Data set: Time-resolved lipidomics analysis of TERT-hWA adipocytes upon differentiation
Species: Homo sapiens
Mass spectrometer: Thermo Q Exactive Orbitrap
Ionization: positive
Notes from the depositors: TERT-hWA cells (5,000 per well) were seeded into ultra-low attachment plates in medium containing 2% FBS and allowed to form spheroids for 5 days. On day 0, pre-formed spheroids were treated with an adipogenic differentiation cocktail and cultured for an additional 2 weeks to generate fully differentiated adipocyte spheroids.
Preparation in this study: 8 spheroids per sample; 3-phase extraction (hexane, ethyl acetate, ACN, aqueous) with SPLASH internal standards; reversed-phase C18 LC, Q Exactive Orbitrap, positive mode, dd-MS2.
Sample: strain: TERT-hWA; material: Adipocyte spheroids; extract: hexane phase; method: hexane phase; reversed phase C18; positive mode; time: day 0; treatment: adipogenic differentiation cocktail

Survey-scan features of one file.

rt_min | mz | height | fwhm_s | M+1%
4.74 | 328.285 | 2.8e4 | 19 | -
4.74 | 341.158 | 2.6e4 | 24 | -
4.79 | 325.272 | 1.1e5 | 29 | -
4.79 | 321.320 | 6.4e4 | 37 | -
4.79 | 430.409 | 4.9e4 | 80 | -
4.79 | 385.351 | 4.5e4 | 94 | -
4.79 | 304.293 | 4.1e4 | 21 | -
4.79 | 308.207 | 2.9e4 | 21 | -
4.83 | 513.358 | 1.6e5 | 8 | -
4.83 | 558.416 | 1.4e5 | 8 | -
4.83 | 496.827 | 4.0e4 | 64 | -
4.83 | 294.192 | 3.2e4 | 24 | -
4.83 | 378.213 | 2.7e4 | 35 | -
4.83 | 356.316 | 2.5e4 | 19 | -
4.87 | 415.250 | 1.1e5 | 13 | -
4.87 | 340.794 | 3.5e4 | 86 | -
4.87 | 432.240 | 3.3e4 | 16 | -
4.87 | 292.212 | 2.7e4 | 54 | -
4.92 | 477.299 | 4.9e4 | 11 | -
4.92 | 788.610 | 4.8e4 | 22 | -
4.92 | 450.380 | 4.1e4 | 78 | -
4.92 | 316.249 | 3.3e4 | 32 | -
4.96 | 384.384 | 2.9e4 | 32 | -
5.01 | 356.280 | 1.4e5 | 67 | -
5.01 | 341.269 | 6.1e4 | 11 | -
5.01 | 386.327 | 5.8e4 | 27 | -
5.01 | 744.584 | 5.6e4 | 14 | -
5.01 | 390.249 | 3.9e4 | 118 | -
5.01 | 348.238 | 3.3e4 | 24 | -
5.01 | 359.859 | 3.1e4 | 48 | -
5.01 | 268.155 | 3.0e4 | 56 | -
5.06 | 460.364 | 7.4e4 | 19 | -
5.06 | 927.503 | 6.1e4 | 38 | 60
5.06 | 516.427 | 5.2e4 | 13 | -
5.06 | 659.984 | 3.2e4 | 22 | -
5.06 | 495.834 | 3.1e4 | 73 | -
5.06 | 317.886 | 2.9e4 | 75 | -
5.06 | 295.152 | 2.7e4 | 45 | -
5.10 | 406.330 | 1.7e5 | 110 | -
5.10 | 384.348 | 1.7e5 | 89 | -
5.10 | 493.351 | 8.6e4 | 22 | -
5.10 | 488.395 | 6.6e4 | 24 | -
5.10 | 406.352 | 6.4e4 | 97 | -
5.10 | 409.314 | 5.6e4 | 75 | -
5.10 | 911.529 | 4.9e4 | 32 | -
5.10 | 700.557 | 4.6e4 | 27 | -
5.10 | 955.497 | 4.4e4 | 24 | -
5.10 | 486.798 | 4.2e4 | 97 | -
5.10 | 336.238 | 3.5e4 | 62 | -
5.15 | 366.243 | 1.1e5 | 13 | -
5.15 | 465.299 | 6.9e4 | 14 | -
5.15 | 340.394 | 4.7e4 | 49 | -
5.15 | 906.574 | 3.4e4 | 27 | -
5.15 | 357.283 | 3.4e4 | 24 | -
5.15 | 294.264 | 3.1e4 | 70 | -
5.19 | 429.406 | 1.5e5 | 107 | -
5.19 | 355.227 | 9.1e4 | 16 | -
5.19 | 365.267 | 7.4e4 | 22 | -
5.19 | 444.324 | 7.0e4 | 38 | -
5.19 | 343.284 | 5.1e4 | 19 | -
5.19 | 708.820 | 4.4e4 | 78 | -
5.19 | 276.217 | 3.1e4 | 51 | -
5.23 | 659.482 | 5.6e4 | 59 | -
5.23 | 399.266 | 5.3e4 | 40 | -
5.23 | 407.333 | 5.3e4 | 99 | -
5.23 | 330.264 | 2.9e4 | 32 | -
5.23 | 742.763 | 2.8e4 | 22 | -
5.28 | 339.287 | 1.3e5 | 24 | -
5.28 | 612.505 | 6.0e4 | 22 | -
5.28 | 399.251 | 5.9e4 | 113 | -
5.28 | 470.813 | 5.9e4 | 400 | -
5.28 | 307.857 | 3.6e4 | 97 | -
5.28 | 403.362 | 3.3e4 | 40 | -
5.28 | 375.845 | 3.3e4 | 38 | -
5.28 | 740.765 | 2.8e4 | 14 | -
5.28 | 321.206 | 2.7e4 | 24 | -
5.32 | 357.300 | 5.6e4 | 40 | -
5.32 | 637.469 | 5.5e4 | 51 | -
5.32 | 615.456 | 5.4e4 | 67 | -
5.32 | 681.495 | 4.7e4 | 54 | -
5.32 | 593.945 | 4.2e4 | 54 | -
5.32 | 267.159 | 3.6e4 | 88 | -
5.32 | 688.763 | 3.6e4 | 16 | -
5.32 | 321.319 | 3.5e4 | 13 | -
5.37 | 379.282 | 5.7e4 | 75 | -
5.37 | 378.213 | 3.5e4 | 22 | -
5.37 | 322.295 | 3.2e4 | 83 | -
5.41 | 488.374 | 7.8e4 | 32 | -
5.41 | 571.429 | 7.7e4 | 49 | 56
5.41 | 568.479 | 6.9e4 | 16 | -
5.41 | 283.152 | 3.1e4 | 27 | -
5.46 | 310.311 | 1.8e5 | 13 | -
5.46 | 328.321 | 1.0e5 | 40 | -
5.46 | 593.443 | 7.7e4 | 51 | -
5.46 | 615.958 | 5.1e4 | 56 | -
5.46 | 332.840 | 5.0e4 | 349 | -
5.46 | 637.971 | 4.3e4 | 35 | -
5.46 | 374.254 | 3.2e4 | 38 | -
5.46 | 299.147 | 3.1e4 | 48 | -
5.50 | 413.304 | 1.5e5 | 13 | -
5.50 | 524.452 | 9.9e4 | 16 | -
5.50 | 400.828 | 6.6e4 | 550 | -
5.50 | 310.223 | 3.8e4 | 54 | -
5.50 | 373.070 | 3.8e4 | 91 | -
5.50 | 496.827 | 3.7e4 | 22 | -
5.50 | 398.400 | 3.2e4 | 30 | -
5.50 | 381.341 | 3.1e4 | 19 | -
5.55 | 489.301 | 2.0e5 | 8 | -
5.55 | 549.417 | 7.5e4 | 35 | 54
5.55 | 251.201 | 3.3e4 | 38 | -
5.55 | 341.157 | 3.0e4 | 19 | -
5.59 | 480.426 | 1.2e5 | 16 | -
5.59 | 375.347 | 9.9e4 | 22 | -
5.59 | 413.290 | 6.7e4 | 30 | -
5.59 | 527.404 | 5.7e4 | 40 | 62
5.59 | 304.212 | 5.0e4 | 397 | -
5.59 | 375.067 | 4.2e4 | 94 | -
5.59 | 376.233 | 3.4e4 | 30 | -
5.59 | 404.265 | 3.2e4 | 19 | -
5.64 | 819.517 | 1.0e5 | 13 | -
5.64 | 871.562 | 9.4e4 | 35 | 49
5.64 | 473.323 | 9.0e4 | 46 | -
5.64 | 478.353 | 8.4e4 | 75 | -
5.64 | 261.149 | 7.0e4 | 38 | -
5.64 | 481.256 | 6.6e4 | 32 | -
5.64 | 505.391 | 5.4e4 | 32 | -
5.64 | 444.287 | 4.9e4 | 392 | -
5.64 | 420.405 | 4.2e4 | 19 | -
5.64 | 502.411 | 3.9e4 | 54 | -
5.64 | 382.332 | 3.9e4 | 22 | -
5.68 | 331.226 | 7.8e4 | 21 | -
5.68 | 413.244 | 7.3e4 | 46 | -
5.68 | 524.395 | 5.5e4 | 35 | -
5.68 | 362.327 | 4.9e4 | 91 | -
5.68 | 449.338 | 4.5e4 | 21 | -
5.68 | 295.152 | 3.7e4 | 32 | -
5.68 | 286.274 | 3.5e4 | 81 | -
5.73 | 358.854 | 1.6e5 | 529 | -
5.73 | 436.400 | 1.6e5 | 13 | -
5.73 | 312.253 | 4.6e4 | 115 | -
5.73 | 388.256 | 4.2e4 | 29 | -
5.73 | 576.845 | 4.0e4 | 27 | -
5.77 | 591.401 | 2.0e5 | 51 | -
5.77 | 402.825 | 8.2e4 | 553 | -
5.77 | 316.212 | 5.2e4 | 397 | -
5.77 | 552.789 | 5.1e4 | 373 | -
5.77 | 350.822 | 4.8e4 | 185 | -
5.77 | 672.778 | 4.8e4 | 177 | -
5.77 | 294.264 | 3.9e4 | 24 | -
5.77 | 554.785 | 3.5e4 | 35 | -
5.82 | 301.237 | 1.5e5 | 8 | -
5.82 | 851.592 | 1.2e5 | 11 | -
5.82 | 441.336 | 1.0e5 | 8 | -
5.82 | 359.254 | 6.4e4 | 481 | -
5.82 | 300.254 | 5.6e4 | 277 | -
5.82 | 276.879 | 5.5e4 | 411 | -
5.82 | 431.250 | 4.6e4 | 30 | -
5.82 | 688.764 | 4.0e4 | 166 | -
5.82 | 330.228 | 4.0e4 | 27 | -
5.82 | 740.766 | 3.8e4 | 91 | -
5.82 | 479.336 | 3.6e4 | 32 | -
5.82 | 406.244 | 3.5e4 | 51 | -
5.86 | 561.427 | 7.7e4 | 56 | -
5.86 | 298.311 | 6.5e4 | 40 | -
5.86 | 393.377 | 6.2e4 | 51 | -
5.86 | 484.801 | 5.6e4 | 381 | -
5.86 | 583.296 | 4.5e4 | 40 | -
5.86 | 557.446 | 4.2e4 | 54 | -
5.86 | 514.876 | 4.0e4 | 48 | -
5.86 | 338.797 | 3.8e4 | 19 | -
5.86 | 271.190 | 3.7e4 | 21 | -
5.91 | 567.322 | 1.7e5 | 56 | -
5.91 | 401.342 | 1.4e5 | 13 | -
5.91 | 420.369 | 1.2e5 | 70 | -
5.91 | 532.392 | 8.6e4 | 54 | -
5.91 | 886.769 | 4.4e4 | 89 | -
5.91 | 295.227 | 4.0e4 | 38 | -
5.95 | 520.364 | 5.0e4 | 46 | -
5.95 | 392.267 | 3.9e4 | 13 | -
6.00 | 484.379 | 1.6e5 | 8 | -
6.00 | 546.408 | 1.1e5 | 51 | -
6.00 | 1103.623 | 4.3e4 | 11 | -
6.00 | 302.233 | 3.5e4 | 22 | -
6.00 | 421.889 | 2.9e4 | 22 | -
6.04 | 405.301 | 9.4e4 | 56 | -
6.04 | 427.283 | 7.3e4 | 30 | -
6.04 | 313.235 | 2.9e4 | 27 | -
6.09 | 490.346 | 1.2e5 | 48 | 38
6.09 | 522.312 | 8.3e4 | 56 | -
6.09 | 568.325 | 6.3e4 | 59 | -
6.09 | 371.101 | 6.1e4 | 70 | -
6.09 | 376.379 | 5.2e4 | 24 | -
6.09 | 331.321 | 5.1e4 | 21 | -
6.09 | 420.261 | 3.4e4 | 24 | -
6.09 | 374.839 | 3.2e4 | 21 | -
6.09 | 360.239 | 3.1e4 | 21 | -
6.09 | 317.886 | 3.0e4 | 35 | -
6.13 | 955.571 | 8.0e4 | 11 | -
6.13 | 518.376 | 7.8e4 | 54 | -
6.13 | 478.411 | 7.0e4 | 54 | -
6.13 | 504.322 | 3.4e4 | 22 | -
6.18 | 574.390 | 1.8e5 | 11 | -
6.18 | 430.842 | 3.8e4 | 48 | -
6.18 | 462.147 | 3.7e4 | 43 | -
6.18 | 508.858 | 3.6e4 | 78 | -
6.22 | 730.246 | 2.0e5 | 13 | 72
6.22 | 364.358 | 7.8e4 | 21 | -
6.22 | 369.429 | 6.0e4 | 62 | -
6.22 | 483.292 | 3.9e4 | 24 | -
6.22 | 323.147 | 3.1e4 | 54 | -
6.22 | 328.248 | 2.8e4 | 16 | -
6.27 | 497.259 | 1.9e5 | 54 | 30
6.27 | 519.361 | 1.4e5 | 54 | -
6.27 | 990.668 | 5.8e4 | 16 | 76
6.27 | 376.342 | 4.6e4 | 56 | -
6.27 | 547.410 | 4.0e4 | 27 | -
6.27 | 507.369 | 3.4e4 | 32 | -
6.31 | 962.636 | 1.5e5 | 19 | 68
6.31 | 967.592 | 1.2e5 | 19 | 66
6.31 | 742.763 | 3.3e4 | 19 | -
6.36 | 476.353 | 1.7e5 | 11 | -
6.36 | 434.385 | 3.3e4 | 24 | -
6.40 | 562.818 | 8.3e4 | 564 | 34
6.40 | 521.270 | 7.7e4 | 13 | -
6.40 | 622.390 | 3.6e4 | 11 | -
6.40 | 536.453 | 3.4e4 | 29 | -
6.40 | 381.341 | 3.1e4 | 19 | -
6.40 | 388.255 | 3.1e4 | 29 | -
6.44 | 578.422 | 6.0e4 | 13 | -
6.49 | 831.576 | 8.1e4 | 59 | 62
6.49 | 482.325 | 5.0e4 | 40 | -
6.49 | 496.827 | 3.6e4 | 72 | -
6.49 | 411.173 | 3.3e4 | 29 | -
6.49 | 327.382 | 3.1e4 | 13 | -
6.53 | 324.326 | 1.7e5 | 13 | -
6.53 | 820.779 | 3.1e4 | 21 | -
6.58 | 345.337 | 5.4e4 | 46 | -
6.58 | 476.374 | 3.7e4 | 19 | -
6.58 | 359.859 | 3.3e4 | 48 | -
6.58 | 336.202 | 2.7e4 | 24 | -
6.62 | 369.243 | 1.8e5 | 11 | -
6.62 | 369.189 | 3.1e4 | 37 | -
6.67 | 550.349 | 1.0e5 | 11 | -
6.67 | 552.484 | 5.8e4 | 19 | -
6.67 | 431.317 | 3.7e4 | 13 | -
6.67 | 631.810 | 3.6e4 | 13 | -
6.67 | 292.212 | 3.4e4 | 51 | -
6.67 | 486.798 | 3.4e4 | 48 | -
6.67 | 453.299 | 3.3e4 | 16 | -
6.67 | 339.142 | 3.1e4 | 64 | -
6.71 | 606.417 | 1.9e5 | 8 | 36
6.71 | 589.390 | 1.7e5 | 11 | -
6.71 | 611.372 | 1.2e5 | 8 | -
6.71 | 442.390 | 1.2e5 | 11 | -
6.71 | 397.332 | 9.3e4 | 8 | -
6.71 | 399.348 | 4.5e4 | 35 | -
6.71 | 322.295 | 3.3e4 | 56 | -
6.71 | 576.845 | 2.7e4 | 22 | -
6.76 | 404.332 | 1.5e5 | 11 | -
6.80 | 390.249 | 3.9e4 | 164 | -
6.80 | 376.234 | 3.9e4 | 282 | -
6.80 | 385.873 | 2.9e4 | 54 | -
6.85 | 508.458 | 9.5e4 | 16 | -
6.85 | 258.170 | 3.8e4 | 91 | -
6.85 | 494.354 | 3.6e4 | 24 | -
6.85 | 407.334 | 3.3e4 | 40 | -
6.85 | 280.212 | 3.2e4 | 56 | -
6.89 | 630.805 | 6.8e4 | 397 | -
6.89 | 380.280 | 3.7e4 | 104 | -
6.89 | 368.872 | 3.2e4 | 13 | -
6.89 | 257.137 | 3.1e4 | 11 | -
6.94 | 360.324 | 1.1e5 | 11 | -
6.94 | 509.325 | 5.6e4 | 27 | -
6.94 | 400.234 | 2.7e4 | 40 | -
6.98 | 517.332 | 1.4e5 | 11 | -
6.98 | 595.376 | 8.0e4 | 13 | -
6.98 | 391.108 | 3.9e4 | 27 | -
6.98 | 283.152 | 3.7e4 | 78 | -
6.98 | 408.919 | 3.3e4 | 16 | -
6.98 | 308.207 | 3.2e4 | 13 | -
6.98 | 302.233 | 3.2e4 | 56 | -
6.98 | 283.226 | 3.0e4 | 16 | -
7.02 | 488.395 | 1.6e5 | 35 | 31
7.02 | 516.427 | 1.5e5 | 32 | 33
7.02 | 493.351 | 1.3e5 | 29 | -
7.02 | 426.842 | 1.2e5 | 502 | -
7.02 | 464.432 | 1.1e5 | 16 | -
7.02 | 406.244 | 3.8e4 | 266 | -
7.02 | 458.421 | 3.3e4 | 16 | -
7.02 | 330.264 | 3.1e4 | 16 | -
7.07 | 326.342 | 1.1e5 | 53 | -
7.07 | 271.033 | 5.7e4 | 102 | -
7.07 | 371.101 | 5.3e4 | 40 | -
7.07 | 350.218 | 5.0e4 | 408 | -
7.11 | 580.229 | 1.5e5 | 24 | 55
7.11 | 467.314 | 9.9e4 | 29 | -
7.11 | 300.217 | 7.8e4 | 400 | -
7.11 | 306.192 | 4.2e4 | 207 | -
7.16 | 368.883 | 1.9e5 | 408 | -
7.16 | 804.265 | 1.6e5 | 13 | 72
7.16 | 445.332 | 1.2e5 | 32 | -
7.16 | 364.234 | 4.7e4 | 397 | -
7.16 | 360.238 | 3.8e4 | 177 | -
7.16 | 332.244 | 3.7e4 | 27 | -
7.16 | 290.160 | 3.6e4 | 35 | -
7.16 | 554.786 | 3.3e4 | 29 | -
7.16 | 399.178 | 3.0e4 | 61 | -
7.20 | 541.296 | 8.7e4 | 13 | -
7.20 | 340.358 | 5.4e4 | 24 | -
7.20 | 462.147 | 3.2e4 | 59 | -
7.25 | 687.415 | 1.7e5 | 11 | -
7.25 | 420.405 | 1.4e5 | 21 | -
7.29 | 1159.686 | 1.3e5 | 13 | -
7.29 | 494.830 | 1.1e5 | 585 | -
7.29 | 1138.757 | 8.7e4 | 13 | -
7.29 | 820.778 | 3.2e4 | 40 | -
7.33 | 432.327 | 2.0e5 | 11 | -
7.33 | 436.871 | 1.5e5 | 685 | -
7.33 | 901.652 | 6.3e4 | 19 | -
7.33 | 285.131 | 3.8e4 | 94 | -
7.33 | 964.785 | 3.0e4 | 13 | -
7.38 | 572.848 | 9.0e4 | 628 | -
7.38 | 492.443 | 8.5e4 | 38 | -
7.38 | 492.435 | 7.0e4 | 35 | -
7.38 | 604.791 | 5.9e4 | 397 | -
7.38 | 580.458 | 5.8e4 | 32 | -
7.38 | 536.166 | 5.7e4 | 284 | -
7.38 | 448.400 | 5.7e4 | 40 | -
7.38 | 378.213 | 4.7e4 | 271 | -
7.38 | 887.638 | 4.5e4 | 24 | -
7.38 | 505.401 | 4.5e4 | 40 | -
7.38 | 674.775 | 4.3e4 | 379 | -
7.38 | 421.889 | 4.2e4 | 59 | -
7.38 | 259.206 | 3.4e4 | 27 | -
7.42 | 931.644 | 1.3e5 | 22 | 61
7.42 | 447.380 | 1.2e5 | 40 | -
7.42 | 521.440 | 1.2e5 | 46 | -
7.42 | 469.365 | 8.4e4 | 40 | -
7.42 | 910.713 | 6.3e4 | 30 | 73
7.42 | 747.482 | 4.9e4 | 16 | -
7.42 | 620.776 | 4.5e4 | 311 | -
7.42 | 349.237 | 4.4e4 | 46 | -
7.42 | 334.837 | 4.3e4 | 368 | -
7.42 | 327.179 | 3.2e4 | 19 | -
7.47 | 376.379 | 1.2e5 | 24 | -
7.47 | 492.368 | 1.0e5 | 40 | -
7.47 | 549.337 | 5.3e4 | 16 | -
7.47 | 288.956 | 3.4e4 | 22 | -
7.47 | 781.466 | 3.4e4 | 11 | -
7.47 | 326.254 | 3.2e4 | 67 | -
7.51 | 289.180 | 1.0e5 | 24 | -
7.51 | 537.318 | 7.5e4 | 24 | -
7.51 | 469.357 | 5.7e4 | 22 | -
7.51 | 420.260 | 3.5e4 | 209 | -
7.56 | 420.290 | 1.5e5 | 11 | -
7.56 | 1040.704 | 1.5e5 | 11 | -
7.56 | 468.816 | 7.3e4 | 357 | -
7.56 | 708.821 | 6.1e4 | 298 | -
7.56 | 322.223 | 5.1e4 | 397 | -
7.56 | 268.155 | 4.9e4 | 328 | -
7.56 | 316.249 | 4.0e4 | 231 | -
7.56 | 260.150 | 3.6e4 | 86 | -
7.61 | 534.416 | 5.2e4 | 40 | -
7.61 | 428.839 | 4.6e4 | 400 | -
7.61 | 374.254 | 3.6e4 | 24 | -
7.61 | 317.886 | 3.3e4 | 51 | -
7.65 | 427.380 | 1.0e5 | 13 | -
7.65 | 698.792 | 6.2e4 | 470 | -
7.70 | 472.438 | 1.9e5 | 13 | -
7.70 | 444.406 | 1.6e5 | 16 | -
7.70 | 724.507 | 6.8e4 | 11 | -
7.70 | 538.800 | 6.0e4 | 360 | -
7.70 | 547.380 | 5.3e4 | 11 | -
7.74 | 340.358 | 1.8e5 | 13 | -
7.74 | 493.371 | 7.0e4 | 30 | -
7.74 | 348.239 | 4.5e4 | 140 | -
7.74 | 328.249 | 3.8e4 | 27 | -
7.74 | 281.211 | 3.2e4 | 32 | -
7.74 | 385.873 | 3.0e4 | 32 | -
7.78 | 307.191 | 1.8e5 | 16 | -
7.78 | 649.402 | 1.7e5 | 11 | -
7.78 | 893.686 | 8.0e4 | 19 | -
7.78 | 393.288 | 6.9e4 | 64 | -
7.78 | 442.390 | 3.5e4 | 29 | -
7.78 | 252.181 | 3.4e4 | 43 | -
7.78 | 259.153 | 3.2e4 | 48 | -
7.78 | 699.797 | 3.1e4 | 11 | -
7.78 | 280.212 | 2.9e4 | 72 | -
7.83 | 426.314 | 2.0e5 | 11 | -
7.83 | 276.217 | 4.1e4 | 266 | -
7.83 | 339.142 | 3.4e4 | 27 | -
7.87 | 562.484 | 7.3e4 | 40 | -
7.87 | 464.323 | 4.0e4 | 32 | -
7.92 | 873.623 | 5.0e4 | 24 | -
7.92 | 336.239 | 4.0e4 | 196 | -
7.92 | 557.446 | 3.8e4 | 159 | -
7.92 | 902.752 | 3.0e4 | 24 | -
8.01 | 463.320 | 1.2e5 | 43 | -
8.01 | 496.380 | 8.8e4 | 11 | -
8.01 | 352.358 | 6.8e4 | 11 | -
